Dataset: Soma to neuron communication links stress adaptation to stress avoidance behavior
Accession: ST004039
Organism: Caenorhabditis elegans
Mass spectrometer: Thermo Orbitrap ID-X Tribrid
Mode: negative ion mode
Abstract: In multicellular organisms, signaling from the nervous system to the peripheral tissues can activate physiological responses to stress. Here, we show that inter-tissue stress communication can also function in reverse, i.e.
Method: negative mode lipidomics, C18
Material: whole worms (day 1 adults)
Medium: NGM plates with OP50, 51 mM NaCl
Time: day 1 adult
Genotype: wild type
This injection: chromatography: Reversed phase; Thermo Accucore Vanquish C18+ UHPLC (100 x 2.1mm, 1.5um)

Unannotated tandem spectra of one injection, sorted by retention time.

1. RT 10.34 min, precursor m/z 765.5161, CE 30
168.0433[4]
255.2329[40]
259.2448[4]
277.2160[22]
279.2337[9]
281.2486[15]
303.2328[100]
303.2752[6]
480.3145[6]

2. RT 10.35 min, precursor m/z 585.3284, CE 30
159.0847[100]

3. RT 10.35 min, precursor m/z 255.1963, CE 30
53.0335[5]
255.1968[100]

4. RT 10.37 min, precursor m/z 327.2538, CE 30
51.1319[20]
59.0137[55]
158.3156[15]
170.5641[17]
327.2565[100]

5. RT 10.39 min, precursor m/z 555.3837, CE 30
66.0299[4]
66.8826[5]
165.9662[5]
555.3834[100]

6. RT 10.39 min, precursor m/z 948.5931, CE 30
141.0169[100]
169.1473[4]
194.0590[5]
281.1054[4]
303.2335[9]
373.4101[4]
425.2989[4]
638.4635[4]

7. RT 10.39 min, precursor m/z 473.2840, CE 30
59.0139[33]
99.2421[6]
122.6822[6]
134.6968[6]
191.6789[7]
473.2836[100]

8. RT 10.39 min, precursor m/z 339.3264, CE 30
59.0139[17]
117.0047[14]
117.8383[14]
143.9931[15]
339.3293[100]

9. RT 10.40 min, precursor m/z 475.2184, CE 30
59.0138[100]
71.5110[35]
86.2608[37]
101.5703[33]
122.6691[42]
162.7724[39]
217.6526[40]
235.9283[41]

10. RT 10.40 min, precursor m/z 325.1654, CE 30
281.2120[100]

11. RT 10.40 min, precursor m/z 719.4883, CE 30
220.8776[97]
289.8543[86]
413.3319[86]
425.2567[96]
562.5159[100]

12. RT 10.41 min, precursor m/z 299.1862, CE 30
59.0139[45]
87.0088[40]
156.1545[23]
299.1885[100]

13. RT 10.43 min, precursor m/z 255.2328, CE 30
87.0086[1]
255.2324[100]

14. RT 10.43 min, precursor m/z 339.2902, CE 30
68.0593[7]
137.8378[7]
145.9444[8]
339.2861[100]

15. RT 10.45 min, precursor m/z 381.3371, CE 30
93.7607[11]
210.7075[11]
347.6379[13]
381.3401[100]

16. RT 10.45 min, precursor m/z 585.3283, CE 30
76.9939[4]
159.0847[100]
268.9761[5]
402.4612[5]

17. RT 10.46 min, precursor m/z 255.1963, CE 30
255.1228[1]
255.1627[1]
255.1965[14]
255.2323[100]
255.2605[1]

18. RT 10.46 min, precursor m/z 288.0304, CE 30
59.0138[100]
185.9631[6]
203.9731[11]
227.9733[16]
228.9807[3]

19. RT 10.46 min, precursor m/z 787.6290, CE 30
137.1255[14]
196.8003[16]
267.2325[100]
268.2365[52]
279.2332[27]
280.9020[15]
281.2490[48]
282.2533[49]
303.2339[33]
305.2487[27]
307.2652[31]

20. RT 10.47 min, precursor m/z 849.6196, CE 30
99.0086[100]
230.6402[4]
301.2169[5]
732.4277[3]

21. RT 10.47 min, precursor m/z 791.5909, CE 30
168.0435[12]
224.0707[4]
227.2022[17]
228.2051[9]
241.2183[5]
242.2214[4]
267.2338[6]
268.2352[3]
281.2484[75]
282.2521[16]
303.2329[100]
506.3245[5]
717.5389[27]

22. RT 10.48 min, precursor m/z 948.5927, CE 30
100.0940[3]
114.9018[3]
141.0168[100]
303.2338[7]
835.2557[4]
909.4572[4]

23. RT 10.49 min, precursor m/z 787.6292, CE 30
177.8699[17]
257.2267[33]
267.2320[35]
268.2364[53]
301.2163[100]
303.2320[97]
305.2483[78]
307.2665[81]
307.3053[16]
433.2997[19]
454.0022[18]
504.3043[22]

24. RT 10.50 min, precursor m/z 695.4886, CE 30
83.2807[97]
238.4947[88]
287.9748[96]
402.3804[100]

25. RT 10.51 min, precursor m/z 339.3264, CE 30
339.3271[100]

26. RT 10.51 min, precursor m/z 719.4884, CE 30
83.2754[100]
95.0681[78]
174.6361[82]
191.3033[100]
352.0431[81]
549.4083[84]

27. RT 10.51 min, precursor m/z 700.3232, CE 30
140.0123[10]
180.0677[7]
239.2022[26]
241.2173[42]
251.2015[44]
253.2189[10]
267.2331[15]
269.2498[21]
279.2329[100]
281.2493[26]
312.2921[12]
438.2670[8]

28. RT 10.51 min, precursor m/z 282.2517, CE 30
86.9971[6]
187.1799[7]
244.9449[6]
282.2516[100]

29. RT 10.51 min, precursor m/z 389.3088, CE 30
59.0138[100]
76.7706[5]
83.6485[6]
87.0086[9]
121.4020[6]
152.5997[6]

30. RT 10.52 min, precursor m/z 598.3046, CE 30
65.7468[74]
72.9369[82]
150.3397[100]
165.3746[88]
423.4201[93]

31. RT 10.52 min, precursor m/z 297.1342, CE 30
138.0122[100]

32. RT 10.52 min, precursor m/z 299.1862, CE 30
59.0138[65]
87.0086[84]
133.0879[38]
151.9583[33]
185.1202[30]
235.8670[31]
299.1884[100]

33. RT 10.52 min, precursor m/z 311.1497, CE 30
223.2075[100]

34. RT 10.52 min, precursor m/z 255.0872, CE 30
255.1242[1]
255.1621[1]
255.1966[15]
255.2322[100]
255.2599[1]
255.2684[1]

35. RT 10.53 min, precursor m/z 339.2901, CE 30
339.2184[1]
339.3268[100]
339.4130[1]

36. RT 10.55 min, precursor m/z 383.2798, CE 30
51.0552[50]
74.9248[51]
123.9445[50]
383.2769[100]

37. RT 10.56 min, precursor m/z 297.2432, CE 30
70.9738[4]
297.2432[100]

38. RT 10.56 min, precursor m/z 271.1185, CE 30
59.0138[44]
87.0086[32]
265.7956[29]
271.1203[100]

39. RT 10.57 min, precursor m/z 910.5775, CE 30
141.0168[100]
177.4172[6]
516.1685[6]

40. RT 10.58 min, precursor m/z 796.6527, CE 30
168.0430[24]
722.6165[100]
723.6213[10]

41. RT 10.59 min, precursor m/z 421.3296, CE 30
59.0138[19]
114.8562[14]
339.3282[100]
421.3312[23]

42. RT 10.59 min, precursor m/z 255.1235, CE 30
87.0086[64]
255.1244[100]

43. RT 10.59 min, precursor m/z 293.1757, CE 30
106.1772[30]
122.7409[42]
193.1602[100]
249.1873[68]
293.1782[67]

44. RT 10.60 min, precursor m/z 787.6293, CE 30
140.0113[9]
196.0371[9]
257.2280[19]
267.2335[42]
268.2371[28]
269.2459[6]
279.2340[10]
281.2494[32]
282.2520[24]
301.2172[100]
301.2567[9]
303.2314[8]
307.2643[80]
504.3107[15]
539.0057[5]

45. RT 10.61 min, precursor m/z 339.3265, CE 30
339.2188[1]
339.3269[100]
339.4128[1]

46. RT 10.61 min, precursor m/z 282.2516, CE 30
58.6694[6]
69.4965[6]
83.1480[8]
141.3422[6]
170.0301[7]
282.2512[100]

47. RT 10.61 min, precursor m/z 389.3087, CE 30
59.0138[100]
87.0087[9]
145.9217[7]
222.1180[7]

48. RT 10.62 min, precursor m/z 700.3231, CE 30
95.8750[8]
239.2011[31]
241.2202[12]
251.2021[100]
253.2164[11]
267.2341[27]
269.2477[35]
279.2310[31]
281.2495[28]
290.7272[7]
293.2484[10]
347.7772[7]
359.6830[7]
627.7614[7]

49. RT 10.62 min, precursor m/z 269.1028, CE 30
166.8141[100]

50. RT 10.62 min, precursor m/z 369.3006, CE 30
59.0139[100]
68.0689[68]
87.0085[80]
117.0807[68]
155.0723[99]

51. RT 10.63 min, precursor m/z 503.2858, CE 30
59.0139[100]
65.9925[30]
99.0447[30]
113.0601[33]
222.0693[38]
360.2505[30]

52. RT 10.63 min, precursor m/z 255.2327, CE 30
59.9461[1]
255.2324[100]

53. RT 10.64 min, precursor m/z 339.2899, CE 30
339.2179[1]
339.3272[100]

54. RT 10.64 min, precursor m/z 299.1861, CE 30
57.0347[40]
59.0137[90]
87.0088[82]
113.0611[41]
261.1419[37]
266.9217[34]
281.2141[45]
281.2515[35]
299.1890[100]

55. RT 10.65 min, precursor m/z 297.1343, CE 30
297.1344[4]
297.1760[5]
297.2068[6]
297.2433[100]
297.2791[11]

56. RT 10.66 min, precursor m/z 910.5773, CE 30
141.0169[100]
181.1324[5]
248.8476[4]
397.4146[5]
430.7839[4]

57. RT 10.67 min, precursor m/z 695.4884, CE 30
123.2416[88]
172.5488[100]

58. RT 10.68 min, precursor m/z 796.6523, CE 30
168.0429[23]
722.6163[100]
723.6191[14]

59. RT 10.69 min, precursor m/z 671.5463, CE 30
404.1909[100]
472.9529[78]
500.0988[81]

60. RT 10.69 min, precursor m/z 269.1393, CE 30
72.9932[100]

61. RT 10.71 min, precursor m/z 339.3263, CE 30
62.8909[2]
162.8845[2]
180.9731[2]
211.9934[2]
339.3296[100]

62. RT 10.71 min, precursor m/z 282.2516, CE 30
55.6552[5]
81.4749[5]
150.6801[6]
282.2522[100]

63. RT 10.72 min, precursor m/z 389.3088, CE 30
50.9452[6]
59.0137[100]
83.8103[6]
86.3204[6]
176.6035[5]

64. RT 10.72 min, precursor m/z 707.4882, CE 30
74.6542[100]
76.4204[87]
107.1772[100]
111.4226[92]
128.1864[97]
138.9181[92]
150.2550[92]
250.1211[89]
253.9398[92]

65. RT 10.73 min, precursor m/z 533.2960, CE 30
59.0136[100]
242.7373[56]
242.8650[57]
266.1731[59]

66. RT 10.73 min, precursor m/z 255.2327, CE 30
50.0177[1]
255.2323[100]

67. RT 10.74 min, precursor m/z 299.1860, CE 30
59.0137[72]
87.0086[63]
204.0802[28]
215.1166[25]
299.1886[100]

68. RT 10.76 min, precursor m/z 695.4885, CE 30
75.8920[100]
93.0265[98]
409.2367[93]
508.3871[98]

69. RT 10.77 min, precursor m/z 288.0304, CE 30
59.0138[100]
185.9635[6]
203.9728[10]
227.9734[12]
228.9809[4]

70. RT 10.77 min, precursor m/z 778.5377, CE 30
241.2174[51]
255.2332[62]
267.2343[43]
269.2505[54]
301.2192[56]
303.2306[100]
474.5270[17]

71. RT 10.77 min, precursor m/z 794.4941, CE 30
188.2229[11]
255.2332[45]
266.8554[12]
277.2170[100]
279.0889[11]
281.2493[22]
282.2512[25]
303.2337[47]
304.2365[35]
305.2408[12]
326.2391[12]
712.4802[16]

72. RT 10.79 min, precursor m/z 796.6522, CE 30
168.0436[17]
212.8929[5]
522.0242[5]
722.6163[100]
723.6309[10]

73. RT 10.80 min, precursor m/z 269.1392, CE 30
108.9895[100]
269.1423[99]

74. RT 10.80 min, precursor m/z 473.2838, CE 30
59.0139[27]
94.9088[6]
99.0450[7]
469.8356[6]
473.2821[100]
